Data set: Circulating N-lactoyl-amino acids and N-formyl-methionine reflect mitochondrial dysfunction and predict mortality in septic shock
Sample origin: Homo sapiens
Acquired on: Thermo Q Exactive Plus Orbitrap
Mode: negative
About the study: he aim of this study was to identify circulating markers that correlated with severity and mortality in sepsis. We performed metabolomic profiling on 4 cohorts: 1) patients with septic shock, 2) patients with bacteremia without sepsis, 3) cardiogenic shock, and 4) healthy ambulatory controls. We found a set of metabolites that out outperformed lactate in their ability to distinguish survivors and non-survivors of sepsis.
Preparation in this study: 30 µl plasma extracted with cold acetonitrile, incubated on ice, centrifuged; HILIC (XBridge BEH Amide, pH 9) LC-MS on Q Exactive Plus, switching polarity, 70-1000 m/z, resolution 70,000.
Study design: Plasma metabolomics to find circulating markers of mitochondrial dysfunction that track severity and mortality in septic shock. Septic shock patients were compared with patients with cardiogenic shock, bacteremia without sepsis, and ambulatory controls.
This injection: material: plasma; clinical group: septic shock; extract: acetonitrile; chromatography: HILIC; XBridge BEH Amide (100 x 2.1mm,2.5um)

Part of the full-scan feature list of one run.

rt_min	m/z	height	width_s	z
4.52	193.035	6.5e4	12	-
4.52	380.137	6.0e4	5	-
4.52	249.079	5.7e4	5	-
4.52	211.098	5.0e4	8	-
4.52	252.089	5.0e4	5	-
4.52	198.976	4.9e4	8	-
4.52	536.135	4.6e4	7	-
4.52	164.978	4.1e4	11	-
4.52	286.974	4.1e4	7	-
4.52	304.940	3.6e4	7	-
4.52	103.075	3.5e4	5	-
4.52	227.202	3.4e4	25	-
4.52	339.111	3.0e4	16	-
4.54	93.046	6.4e5	6	-
4.54	300.112	3.7e5	7	-
4.54	181.010	3.1e5	13	-
4.54	246.981	1.5e5	12	-
4.54	268.104	9.6e4	5	-
4.54	100.077	9.2e4	6	-
4.54	126.017	8.0e4	50	-
4.54	126.056	7.3e4	6	-
4.54	170.057	4.3e4	16	-
4.54	114.056	3.3e4	25	-
4.56	369.134	5.5e5	11	1
4.56	337.126	3.4e5	5	1
4.56	138.017	2.8e5	5	-
4.56	132.030	2.4e5	6	-
4.56	230.047	2.1e5	6	-
4.56	173.994	1.8e5	5	-
4.56	279.089	1.8e5	8	-
4.56	198.038	1.8e5	5	-
4.56	215.129	1.7e5	8	-
4.56	206.002	1.5e5	5	-
4.56	319.077	1.1e5	5	-
4.56	141.011	5.6e4	34	-
4.56	278.093	5.5e4	7	-
4.56	185.013	5.3e4	6	-
4.56	141.012	4.8e4	20	-
4.56	176.057	3.9e4	14	-
4.56	394.136	3.6e4	5	-
